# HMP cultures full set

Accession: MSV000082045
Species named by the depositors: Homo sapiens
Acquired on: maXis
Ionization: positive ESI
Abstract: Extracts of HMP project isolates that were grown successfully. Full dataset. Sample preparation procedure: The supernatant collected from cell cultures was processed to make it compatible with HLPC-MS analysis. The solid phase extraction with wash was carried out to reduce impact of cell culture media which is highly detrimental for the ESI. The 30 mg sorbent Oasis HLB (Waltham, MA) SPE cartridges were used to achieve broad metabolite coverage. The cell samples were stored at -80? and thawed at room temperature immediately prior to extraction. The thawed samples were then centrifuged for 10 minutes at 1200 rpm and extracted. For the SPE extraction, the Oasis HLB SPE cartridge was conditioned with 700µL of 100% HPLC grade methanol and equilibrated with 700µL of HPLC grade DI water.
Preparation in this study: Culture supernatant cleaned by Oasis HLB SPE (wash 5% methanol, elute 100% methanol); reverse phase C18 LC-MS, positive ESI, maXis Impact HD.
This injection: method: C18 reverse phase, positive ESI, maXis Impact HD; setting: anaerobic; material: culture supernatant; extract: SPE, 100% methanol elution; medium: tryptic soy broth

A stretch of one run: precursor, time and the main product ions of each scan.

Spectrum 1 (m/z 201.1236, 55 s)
MZ, int
201.1255, 64.2
192.0900, 3.1
183.1125, 7.6
173.1286, 32.6
158.0940, 4.3
156.0997, 6.7
155.1179, 7.5
155.0810, 100.0
153.1013, 3.1
141.1030, 6.9
128.1075, 5.7
127.0856, 13.2
120.0807, 5.3
114.1052, 3.2
114.0445, 3.3
99.0557, 8.1
96.0830, 3.0
86.0931, 21.7

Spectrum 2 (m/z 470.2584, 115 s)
MZ, int
468.2846, 4.6
452.2546, 7.1
259.1168, 5.7
245.1324, 9.3
244.1610, 5.5
244.1297, 100.0
229.1591, 5.6
227.0847, 10.3
209.1280, 16.6
199.0926, 8.3
182.1392, 4.3
181.1339, 31.3
171.0930, 3.6
153.1398, 4.6
147.0763, 9.1
130.0481, 4.2
110.0593, 3.3
86.0975, 3.1

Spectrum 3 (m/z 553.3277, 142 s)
MZ, int
553.3280, 69.5
440.2455, 4.1
343.1936, 6.2
311.1354, 4.1
310.2090, 6.2
283.1409, 8.9
246.1141, 9.7
245.1107, 93.6
244.1263, 100.0
227.0995, 4.3
211.1418, 11.0
183.1471, 10.9
169.1311, 3.7
147.0746, 15.3
136.0740, 15.6
130.0483, 5.8
120.0792, 15.2
86.0947, 4.7

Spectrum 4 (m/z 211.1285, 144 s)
MZ, int
211.1287, 100.0
194.1035, 0.8
184.1381, 1.0
183.1362, 11.4
155.1434, 3.8
155.0664, 1.3
154.0623, 12.7
153.0545, 1.6
139.1227, 0.6
138.1173, 6.9
137.0612, 0.7
127.0778, 0.9
125.0617, 0.5
114.0826, 3.6
98.0519, 6.1
87.0921, 0.9
86.0897, 12.3

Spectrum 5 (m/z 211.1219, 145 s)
MZ, int
211.1221, 100.0
194.0975, 0.6
184.1337, 0.8
183.1298, 12.5
155.1385, 4.5
155.0626, 1.8
154.0573, 14.2
153.0483, 1.5
138.1129, 8.1
137.0583, 0.6
127.0732, 1.3
114.0793, 3.0
110.0501, 0.6
98.0495, 6.4
87.0910, 0.6
86.0872, 12.7

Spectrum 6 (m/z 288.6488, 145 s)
MZ, int
252.1272, 6.4
251.1239, 43.3
224.1349, 4.8
223.1320, 39.8
206.1073, 3.0
183.1308, 2.9
179.1187, 2.4
178.1152, 24.8
161.0924, 4.4
138.0518, 3.6
117.0614, 3.5
116.0580, 75.5
111.0623, 4.8
110.0595, 100.0
95.0499, 2.9
93.0347, 2.4
86.0869, 25.4
83.0513, 4.1

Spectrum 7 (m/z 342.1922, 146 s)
MZ, int
342.1928, 21.7
231.1334, 1.8
230.1264, 11.6
229.1240, 100.0
212.1204, 1.3
211.1163, 11.8
199.1538, 1.6
184.1257, 1.2
183.1242, 9.2
155.0608, 1.4
129.0840, 1.1
127.0687, 1.4
126.0369, 1.1
116.0564, 2.2
110.0555, 2.0
86.0846, 17.2
84.0685, 1.4

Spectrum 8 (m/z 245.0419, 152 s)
MZ, int
245.0420, 100.0
217.0573, 15.4
197.0557, 1.3
173.0560, 1.3
172.0491, 7.7
155.0236, 2.1
154.0186, 52.8
153.0108, 9.3
148.0213, 1.9
137.0235, 3.3
131.0042, 1.9
126.0335, 2.0
125.0277, 2.4
121.0413, 4.9
120.0378, 40.3
105.0336, 2.1
103.0179, 2.2
98.0245, 4.9

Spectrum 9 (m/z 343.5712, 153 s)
MZ, int
311.0635, 9.3
251.0567, 8.6
230.0670, 11.2
229.0669, 100.0
225.0159, 8.0
216.0535, 8.3
214.0468, 21.5
197.0284, 10.8
186.0629, 14.3
169.0423, 20.2
156.0353, 12.3
142.0423, 24.0
127.0344, 13.3
120.0331, 17.0
116.0269, 44.1
112.0437, 10.4
110.0288, 20.8
86.0636, 19.9

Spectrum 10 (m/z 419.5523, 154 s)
MZ, int
399.0363, 12.7
366.0691, 5.0
365.0671, 28.5
338.0873, 6.1
337.0835, 33.2
252.0295, 10.2
245.0268, 11.1
240.0713, 3.3
231.0207, 10.2
230.0181, 100.0
217.0436, 20.7
212.9990, 11.9
183.0734, 12.0
155.0172, 22.5
133.0055, 6.5
127.0335, 7.4
120.0307, 6.9
86.0606, 6.4

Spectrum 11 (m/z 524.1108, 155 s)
MZ, int
524.1110, 6.7
409.0993, 28.1
408.0106, 7.3
381.1149, 10.8
313.0562, 15.7
312.0522, 91.6
310.0741, 38.3
263.0223, 17.5
261.0082, 8.9
213.0653, 22.9
198.0430, 9.9
197.0408, 100.0
185.0823, 22.5
169.0580, 68.9
136.0148, 12.7
120.0266, 12.1
116.0184, 25.3
86.0579, 12.7

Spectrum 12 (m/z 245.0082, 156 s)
MZ, int
245.0078, 100.0
217.0268, 7.8
197.0336, 4.6
184.0259, 2.2
172.0265, 2.4
160.0297, 2.4
154.9992, 3.0
153.9976, 64.3
152.9915, 7.0
137.0042, 3.9
130.9854, 4.4
121.0245, 2.1
120.0227, 79.4
109.0221, 2.8
103.0034, 8.0
99.0162, 3.4
98.0122, 8.6
91.0111, 3.9

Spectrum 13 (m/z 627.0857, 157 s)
MZ, int
627.0855, 81.2
530.0730, 5.9
399.0342, 5.9
385.0703, 2.4
384.0699, 21.5
383.0674, 100.0
360.0405, 2.8
287.0583, 2.5
286.0553, 16.1
245.0247, 9.1
230.0613, 6.1
229.0581, 46.7
218.0447, 2.4
217.0421, 15.2
183.0717, 3.6
155.0160, 22.0
127.0327, 14.0
120.0299, 7.7

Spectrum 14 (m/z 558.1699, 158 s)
MZ, int
362.0937, 1.8
361.0917, 21.8
360.0890, 100.0
327.1172, 1.1
296.1111, 2.0
264.0669, 3.7
263.0639, 23.0
229.0890, 2.6
217.0733, 1.1
215.0785, 1.1
199.0872, 3.2
195.0575, 1.3
171.1010, 3.9
166.0389, 1.1
126.0185, 1.5
120.0473, 1.2
116.0376, 1.1
98.0325, 1.5

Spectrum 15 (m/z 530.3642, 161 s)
MZ, int
530.3641, 12.8
442.3218, 2.2
399.2521, 3.4
377.2726, 1.4
376.2705, 6.2
303.1913, 1.4
302.1880, 10.2
284.1745, 2.8
274.1887, 2.5
245.1578, 2.5
230.1874, 11.0
229.1841, 100.0
217.1591, 2.3
156.1053, 1.5
155.1011, 22.5
127.1023, 23.0
120.0956, 6.9
86.1072, 2.9

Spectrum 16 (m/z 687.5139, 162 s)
MZ, int
685.5496, 47.8
684.5516, 44.2
440.3658, 28.2
331.2636, 35.8
288.1956, 11.2
230.2205, 12.8
229.2151, 100.0
219.1523, 9.0
218.1499, 37.4
217.1396, 25.6
212.1581, 14.1
207.1671, 12.3
190.1479, 9.2
189.1360, 11.4
185.1414, 12.0
183.1987, 9.5
167.1262, 11.2
120.1122, 15.4

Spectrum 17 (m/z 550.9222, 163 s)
MZ, int
365.3050, 24.3
337.3018, 17.3
326.2855, 6.6
263.2008, 9.4
245.1790, 13.5
235.2003, 18.2
231.1657, 14.4
230.1675, 100.0
229.2069, 7.6
217.1852, 14.7
213.1366, 9.6
183.1929, 9.8
171.1535, 5.2
155.1174, 13.5
136.1075, 25.0
120.1084, 6.3
116.0972, 8.6
86.1164, 6.1

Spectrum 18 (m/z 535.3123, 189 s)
MZ, int
535.3130, 16.7
533.2927, 4.7
418.2327, 10.2
322.1815, 4.2
321.1795, 31.0
294.1909, 29.5
293.1857, 100.0
265.1908, 44.0
237.1938, 18.7
229.1518, 6.3
216.1418, 4.2
215.1422, 5.2
194.1187, 22.5
182.1194, 20.0
181.1073, 9.4
180.1013, 44.5
120.0789, 8.2
116.0717, 6.7

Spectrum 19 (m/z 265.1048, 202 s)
MZ, int
265.1050, 100.0
263.1568, 11.8
237.1125, 10.6
197.1266, 8.2
197.0974, 9.0
190.1028, 7.8
169.0254, 9.8
166.1615, 6.9
166.0846, 11.4
161.0662, 6.9
153.0997, 10.2
153.0378, 7.8
136.0768, 8.6
121.0852, 11.0
120.0835, 15.5
110.0349, 11.4
108.0808, 9.8

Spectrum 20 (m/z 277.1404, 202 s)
MZ, int
277.1392, 100.0
275.2783, 35.7
275.1346, 4.6
261.1714, 4.4
259.1664, 5.4
256.0104, 2.7
231.2511, 3.3
229.9972, 3.5
208.0660, 2.7
181.0700, 2.5
174.8970, 3.1
166.0751, 3.6
150.0578, 4.0
149.1281, 2.7
136.0769, 7.3
120.0811, 3.6
102.0901, 6.2
98.0908, 4.5

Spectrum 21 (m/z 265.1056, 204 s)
MZ, int
265.1061, 100.0
250.1355, 10.3
240.9248, 8.9
224.1341, 8.5
210.1143, 22.7
209.9863, 6.4
201.0754, 8.5
196.1220, 11.0
166.0815, 11.0
159.0701, 14.9
154.0534, 15.6
152.1058, 7.4
151.9883, 8.2
133.0618, 8.5
120.0788, 11.3
109.9931, 11.0
98.9726, 7.4
86.0942, 9.9

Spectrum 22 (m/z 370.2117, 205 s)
MZ, int
319.1053, 7.0
302.1334, 15.4
301.1723, 6.1
301.1276, 76.4
275.1371, 8.6
274.1356, 16.6
273.1351, 100.0
242.1398, 10.0
229.1577, 81.1
222.1113, 7.2
211.1415, 18.8
206.0575, 22.9
188.0448, 40.8
183.1477, 17.4
178.0600, 32.8
160.0517, 37.9
154.0932, 6.4
86.0949, 12.9

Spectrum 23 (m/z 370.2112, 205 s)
MZ, int
370.2110, 7.2
321.1296, 6.8
302.1325, 21.1
301.1321, 100.0
274.1374, 23.6
273.1353, 80.2
230.1611, 7.8
229.1553, 86.3
211.1464, 9.2
206.0535, 33.7
188.0445, 18.3
184.1564, 11.1
183.1520, 16.7
183.1201, 6.5
178.0619, 30.0
172.0704, 8.4
161.0504, 6.5
160.0484, 25.1

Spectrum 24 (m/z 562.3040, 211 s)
MZ, int
560.3114, 14.9
539.2798, 20.2
511.2907, 27.1
486.2691, 24.8
455.2719, 19.8
392.2135, 13.6
361.1885, 14.7
345.1870, 15.4
344.1833, 100.0
295.1635, 35.9
292.1638, 27.6
229.1577, 23.2
227.1057, 54.2
217.1326, 19.3
199.1440, 18.6
199.1091, 28.3
120.0828, 23.0
118.0867, 20.9

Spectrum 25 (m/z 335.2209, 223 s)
MZ, int
335.2187, 100.0
333.6554, 11.5
331.1210, 13.0
327.6775, 12.0
313.1169, 12.5
279.1424, 13.5
257.1205, 13.0
255.0701, 12.5
253.1113, 18.0
201.0146, 11.5
191.1223, 14.5
191.0393, 11.0
185.0514, 11.5
181.0192, 13.0
179.0339, 12.5
156.9867, 19.0
151.1173, 20.0
98.0599, 22.0

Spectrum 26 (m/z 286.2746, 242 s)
MZ, int
269.2620, 32.0
269.0343, 25.6
268.2695, 70.5
251.1492, 100.0
242.9480, 44.9
240.2708, 66.6
210.0801, 47.4
203.0609, 32.0
184.0020, 25.6
183.0799, 41.0
173.0124, 28.2
171.0359, 26.9
167.0318, 38.5
160.0556, 30.8
149.0144, 37.2
132.1024, 42.3
106.0805, 25.6
86.0923, 38.5

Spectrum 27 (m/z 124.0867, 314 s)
MZ, int
124.0849, 100.0
106.0730, 5.6
99.9448, 6.0
84.0539, 15.7
83.0595, 13.0
83.0142, 9.3

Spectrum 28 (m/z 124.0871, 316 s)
MZ, int
124.0851, 100.0
106.0710, 7.2
102.9902, 11.8
84.9587, 24.9
82.0668, 11.8

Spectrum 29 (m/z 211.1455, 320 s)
MZ, int
211.1465, 100.0
183.1397, 4.2
178.9878, 3.1
170.9143, 2.3
154.0783, 2.6
152.9451, 4.8
146.9958, 3.2
139.0768, 4.9
138.1275, 2.6
122.0573, 3.4
114.0905, 4.0
88.9558, 4.0
86.0951, 28.8
82.0640, 3.5

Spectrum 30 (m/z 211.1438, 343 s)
MZ, int
211.1465, 100.0
209.1338, 3.6
183.1502, 4.2
182.9975, 4.9
169.0173, 5.1
168.9772, 5.9
155.1508, 13.2
155.0697, 5.9
154.9917, 8.3
154.0719, 6.4
138.1225, 4.5
129.1007, 4.2
119.0010, 3.6
114.0556, 4.5
112.0194, 4.5
86.0957, 9.3

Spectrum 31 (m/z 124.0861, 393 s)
MZ, int
124.0882, 100.0
115.9670, 5.5

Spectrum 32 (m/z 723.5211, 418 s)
MZ, int
723.5134, 1.3
689.9901, 1.2
540.5287, 2.8
540.2112, 1.2
539.5209, 27.6
538.5179, 100.0
520.5106, 4.8
313.2858, 2.2
312.2889, 10.3
297.1530, 1.3
295.2882, 1.9
294.2845, 5.9
292.2558, 1.3
252.2645, 1.7
226.2599, 1.2
95.0874, 1.4
84.0419, 2.0
83.0810, 1.3

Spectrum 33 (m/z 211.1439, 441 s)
MZ, int
211.1459, 100.0
209.1294, 3.2
196.0979, 1.7
185.1631, 3.2
184.1520, 4.3
171.0844, 6.5
168.1325, 2.4
154.0733, 5.2
127.9843, 3.0
114.0922, 4.8
99.0730, 5.4
98.0550, 6.7
86.0928, 15.8
85.0641, 2.9

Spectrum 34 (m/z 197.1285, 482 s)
MZ, int
197.1306, 100.0
169.1317, 14.8
169.0271, 4.7
168.1117, 6.4
155.0785, 5.0
154.0737, 16.4
141.0636, 3.6
129.0968, 10.0
98.0538, 7.0

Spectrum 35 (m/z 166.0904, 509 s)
MZ, int
149.0701, 9.5
148.0883, 22.2
140.1135, 6.2
138.1065, 9.9
131.0475, 9.5
126.0778, 19.3
125.0815, 11.1
124.0869, 37.5
121.0828, 23.0
120.0799, 100.0
110.0594, 11.5
103.0551, 8.2
83.0587, 27.1

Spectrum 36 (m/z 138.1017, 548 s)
MZ, int
138.1018, 100.0
121.0949, 7.7
121.0699, 7.7
119.0673, 8.8
116.9710, 8.5
111.0904, 8.1
111.0527, 6.6
110.0677, 7.0
79.0229, 19.1

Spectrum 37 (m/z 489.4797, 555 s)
MZ, int
489.4794, 100.0
487.3652, 3.2
472.4750, 8.6
471.4710, 39.2
335.3081, 6.1
319.3020, 4.7
317.2969, 6.1
307.2814, 5.2
289.2643, 5.1
250.9081, 2.3
223.0938, 2.3
149.1100, 4.4
148.1001, 4.0
137.1053, 5.1
136.0958, 2.6
135.0921, 7.9
126.0696, 2.6
123.0852, 3.4

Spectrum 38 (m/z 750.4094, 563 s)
MZ, int
713.4085, 3.2
713.3750, 3.0
712.3846, 15.6
711.3788, 43.6
710.3851, 41.2
709.3840, 100.0
695.3464, 3.6
694.3536, 6.4
693.3489, 9.6
653.3307, 3.0
487.1818, 4.3
471.1509, 4.4
331.1462, 7.5
299.0250, 6.1
219.0933, 14.3
204.0758, 3.2
191.1401, 3.1
175.1136, 3.7

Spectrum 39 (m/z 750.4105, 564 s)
MZ, int
713.3740, 4.2
712.3875, 10.8
711.3819, 37.8
710.3828, 43.1
709.3820, 100.0
696.3510, 3.0
695.3585, 4.5
694.3575, 7.2
693.3534, 16.8
653.3229, 3.2
631.4339, 3.4
473.1656, 3.0
471.1533, 7.3
387.2132, 2.9
331.1476, 3.3
299.0336, 3.4
219.0921, 11.4
191.1407, 3.7

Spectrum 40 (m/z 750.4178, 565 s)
MZ, int
713.3882, 3.3
712.3892, 17.1
711.3898, 46.9
710.3920, 38.3
709.3870, 100.0
695.3556, 3.2
694.3586, 4.1
693.3583, 13.4
653.3248, 2.8
523.2325, 2.0
473.1623, 2.0
471.1570, 3.4
433.1497, 1.9
331.1502, 4.8
299.0269, 2.3
273.0704, 1.8
271.0774, 2.0
219.0972, 5.4

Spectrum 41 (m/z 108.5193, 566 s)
MZ, int
99.5193, 100.0
91.0574, 91.5

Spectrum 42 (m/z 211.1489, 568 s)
MZ, int
211.1496, 100.0
184.1535, 5.4
183.1520, 6.9
175.1513, 4.3
173.1092, 4.3
168.0918, 5.4
167.1155, 3.3
154.0736, 6.3
152.1571, 5.4
151.0220, 6.9
139.0994, 6.3
110.0722, 4.6
98.0625, 16.5
86.0973, 25.8

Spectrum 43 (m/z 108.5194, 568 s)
MZ, int
93.0567, 100.0
81.0484, 96.0

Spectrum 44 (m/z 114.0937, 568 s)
MZ, int
114.0929, 100.0
102.9471, 8.1
100.0081, 7.8
96.0807, 4.3

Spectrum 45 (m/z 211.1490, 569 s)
MZ, int
211.1487, 100.0
183.1547, 11.7
181.0242, 5.9
175.0515, 3.5
169.0861, 3.5
168.1821, 5.9
166.0998, 8.4
155.1643, 4.9
153.1425, 3.9
138.1259, 4.7
128.0754, 5.7
127.0895, 4.1
125.1009, 4.1
114.0878, 4.9
98.0613, 14.7
87.1020, 3.9
86.0979, 14.3
82.0670, 7.4

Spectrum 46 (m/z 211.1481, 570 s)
MZ, int
211.1504, 100.0
195.0925, 4.1
194.1182, 3.8
183.1104, 4.3
160.9770, 3.6
155.1580, 3.5
154.0720, 4.3
153.1228, 5.3
151.1267, 5.0
150.0828, 6.3
149.0724, 3.5
140.1216, 3.8
125.0778, 5.3
114.0984, 7.8
98.0642, 3.5
87.0947, 4.6
86.0982, 13.1
86.0623, 4.5

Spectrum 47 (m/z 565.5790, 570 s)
MZ, int
565.5807, 48.0
563.3368, 2.6
547.5781, 3.0
429.2725, 2.5
395.2249, 4.1
328.3437, 6.0
327.3442, 29.2
311.3220, 16.3
310.3178, 100.0
309.3337, 19.4
303.1226, 2.5
301.3257, 2.3
300.3163, 9.0
299.3087, 25.4
283.2893, 20.3
282.2857, 83.6
281.3004, 13.4
167.0737, 2.2

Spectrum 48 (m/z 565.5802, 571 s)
MZ, int
565.5804, 57.4
562.4715, 1.5
547.5643, 1.5
328.3475, 6.6
327.3436, 42.0
312.3208, 2.0
311.3211, 18.3
310.3181, 100.0
309.3346, 31.7
300.3136, 7.5
299.3142, 30.2
283.2893, 21.2
282.2853, 70.8
281.9364, 1.4
281.3012, 29.2
237.1105, 1.5
229.1640, 1.3
209.1120, 1.8

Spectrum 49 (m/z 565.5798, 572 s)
MZ, int
565.5795, 59.0
563.3802, 1.1
548.5673, 1.7
547.5707, 2.8
328.3483, 9.7
327.3441, 32.3
312.3227, 2.6
311.3221, 19.2
310.3182, 91.8
309.3345, 20.0
300.3152, 8.5
299.3120, 38.6
284.2937, 1.1
283.2876, 20.8
282.2849, 100.0
281.3005, 18.9
81.0700, 1.5

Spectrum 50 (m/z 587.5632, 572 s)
MZ, int
587.5636, 100.0
585.4519, 1.5
555.5837, 1.8
547.0093, 1.2
519.9862, 1.3
471.9832, 1.3
461.3206, 1.2
459.2908, 1.3
309.2951, 1.4
291.2708, 1.3
229.0445, 1.3
189.0736, 1.1
178.9588, 1.4
138.1057, 1.1
137.1303, 1.4
137.0575, 1.5
85.9420, 1.4
82.9470, 1.1

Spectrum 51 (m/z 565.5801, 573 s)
MZ, int
565.5792, 57.2
563.3600, 1.1
548.5715, 1.3
547.5699, 1.9
328.3460, 7.3
327.3441, 30.2
312.3222, 3.1
311.3202, 17.1
310.3180, 100.0
309.3326, 21.4
300.3152, 7.0
299.3124, 33.6
284.3030, 1.2
283.2879, 24.9
282.2857, 99.7
281.3023, 27.9
237.1176, 1.4

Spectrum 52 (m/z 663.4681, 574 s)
MZ, int
663.4691, 80.0
609.4058, 10.9
608.4061, 30.1
607.4043, 77.1
551.3418, 31.3
497.2909, 15.9
496.2901, 9.2
495.2788, 78.1
440.2161, 13.1
439.2118, 100.0
384.1562, 9.4
383.1509, 51.4
383.1110, 9.6
328.0907, 12.7
327.0859, 43.8
307.1154, 9.2
252.0498, 10.2
251.0472, 9.2

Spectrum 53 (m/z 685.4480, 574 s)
MZ, int
685.4528, 100.0
683.6104, 2.9
626.7600, 2.3
580.3681, 6.7
523.2834, 3.2
517.3275, 2.2
497.2761, 2.9
496.2859, 2.1
459.4140, 2.1
399.1968, 3.0
349.1653, 2.5
336.7898, 2.9
324.0085, 3.2
321.2133, 2.3
310.3460, 3.4
291.1367, 3.0
213.0612, 3.0
124.0883, 2.1

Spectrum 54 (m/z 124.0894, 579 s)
MZ, int
124.0894, 100.0
83.0616, 4.9

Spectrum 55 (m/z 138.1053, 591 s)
MZ, int
138.1042, 100.0
122.0869, 15.6
121.0697, 10.6
120.9768, 9.3
120.0549, 7.9
109.0784, 4.6
96.0824, 10.9
96.0643, 9.9

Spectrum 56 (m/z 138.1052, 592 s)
MZ, int
138.1063, 100.0
122.0863, 15.6
121.0776, 8.7
116.9758, 9.5
110.0753, 7.2
96.0781, 10.4
80.9523, 14.5
80.0523, 7.8

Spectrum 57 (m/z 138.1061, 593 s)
MZ, int
138.1058, 100.0
133.9644, 5.8
125.9366, 5.6
123.0932, 8.6
122.0622, 5.8
120.0593, 11.4
111.0579, 9.4
110.0455, 4.7
109.0800, 9.7
94.0766, 5.3

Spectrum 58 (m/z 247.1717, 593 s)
MZ, int
230.1426, 10.2
219.0444, 9.4
206.1735, 12.2
200.1244, 8.9
199.0958, 8.1
190.1092, 10.2
189.0781, 8.5
187.0971, 13.8
181.9809, 7.7
173.1202, 8.5
165.1166, 9.8
152.0723, 11.4
150.1216, 7.3
125.0857, 7.7
124.0902, 100.0
104.0634, 10.6
90.9705, 11.4
80.9482, 7.3

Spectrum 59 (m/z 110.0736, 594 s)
MZ, int
110.0736, 100.0
96.0111, 4.7
80.9042, 6.0
79.0105, 7.0

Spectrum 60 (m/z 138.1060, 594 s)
MZ, int
138.1064, 100.0
121.0784, 3.8
111.0926, 8.3
97.0772, 7.7
96.0682, 8.3
81.0599, 9.2
78.0335, 4.4

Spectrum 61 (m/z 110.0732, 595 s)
MZ, int
110.0747, 100.0
93.0461, 5.2
87.0051, 12.7

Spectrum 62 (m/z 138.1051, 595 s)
MZ, int
138.1060, 100.0
123.0602, 10.6
121.0802, 6.8
121.0545, 4.8
120.0483, 6.1
110.0710, 15.2
98.9186, 3.9
97.0768, 8.7
96.0859, 8.1
80.9464, 10.6

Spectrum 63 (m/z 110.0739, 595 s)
MZ, int
110.0736, 100.0
94.0419, 3.2
93.0469, 4.7
82.0664, 3.7

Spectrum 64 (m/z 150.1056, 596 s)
MZ, int
150.1054, 100.0
137.0999, 9.0
134.0727, 14.2
133.0841, 12.1
133.0603, 5.6
117.0628, 8.4
110.0777, 6.8
110.0509, 6.2
109.0806, 16.7
108.0712, 8.1
108.0601, 5.0
84.0425, 7.7
80.9505, 22.0
79.0569, 7.4

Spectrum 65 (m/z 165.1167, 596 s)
MZ, int
165.1166, 100.0
149.0820, 8.1
148.0918, 8.9
147.0840, 3.9
136.0769, 4.2
126.0795, 3.5
125.0861, 17.0
124.0903, 36.7
123.0982, 4.1
123.0580, 6.0
121.0784, 4.1
120.0851, 24.1
109.0804, 5.4
108.0800, 6.8
107.0619, 5.2
106.0672, 5.4
83.0620, 22.2
82.0677, 4.2

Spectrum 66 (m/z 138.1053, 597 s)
MZ, int
138.1049, 100.0
124.0916, 5.9
123.0772, 4.9
123.0586, 11.1
122.0854, 5.2
96.0873, 6.9
82.0293, 5.7

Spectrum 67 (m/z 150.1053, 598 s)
MZ, int
150.1055, 100.0
136.0928, 6.3
135.0704, 7.3
133.0791, 14.9
132.0854, 8.3
123.0927, 8.6
122.0792, 14.0
117.0581, 5.7
116.9763, 8.3
111.0972, 5.7
111.0564, 5.7
109.0778, 11.7
108.9061, 8.6
108.0822, 8.6
107.0520, 8.3
96.0815, 8.3
80.9480, 13.6
79.0429, 7.0

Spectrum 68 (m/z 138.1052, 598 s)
MZ, int
138.1054, 100.0
122.0708, 2.6
121.0763, 7.2
111.0926, 4.7
107.0541, 2.1
98.1012, 2.8
97.0799, 7.3
95.0619, 2.0
83.0607, 2.4

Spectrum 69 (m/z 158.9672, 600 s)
MZ, int
146.0850, 7.7
144.0691, 7.0
142.0706, 9.4
128.1191, 6.6
113.0727, 4.2
90.9780, 100.0

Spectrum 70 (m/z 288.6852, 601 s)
MZ, int
256.8736, 3.6
252.1580, 6.5
251.1928, 3.4
251.1555, 46.8
245.8947, 3.4
234.1344, 3.0
223.1608, 41.4
183.1525, 6.0
181.1205, 3.5
178.1359, 15.4
161.1128, 6.9
138.0696, 8.9
122.0721, 2.9
116.0730, 100.0
111.0731, 3.2
110.0734, 81.5
95.0629, 3.3
86.0988, 43.4

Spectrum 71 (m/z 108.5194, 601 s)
MZ, int
100.9532, 5.3
99.9507, 2.9
97.0021, 4.4
96.0119, 21.2
95.0169, 6.0
90.9491, 4.9
88.0051, 10.0
87.0059, 100.0
86.1002, 2.8
86.0052, 11.8
83.9976, 8.6
81.9364, 1.9
78.0008, 32.3
77.0026, 4.7

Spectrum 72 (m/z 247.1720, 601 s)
MZ, int
219.8774, 8.4
218.8749, 10.1
207.8737, 8.4
204.9730, 14.0
188.8790, 9.8
188.0831, 9.8
179.8819, 8.0
174.0209, 10.1
160.1028, 9.8
148.0897, 8.0
140.9523, 8.7
130.0764, 10.5
125.0857, 10.1
124.0889, 100.0
120.9626, 8.0
102.9425, 8.0
91.0562, 8.0
83.0617, 10.1
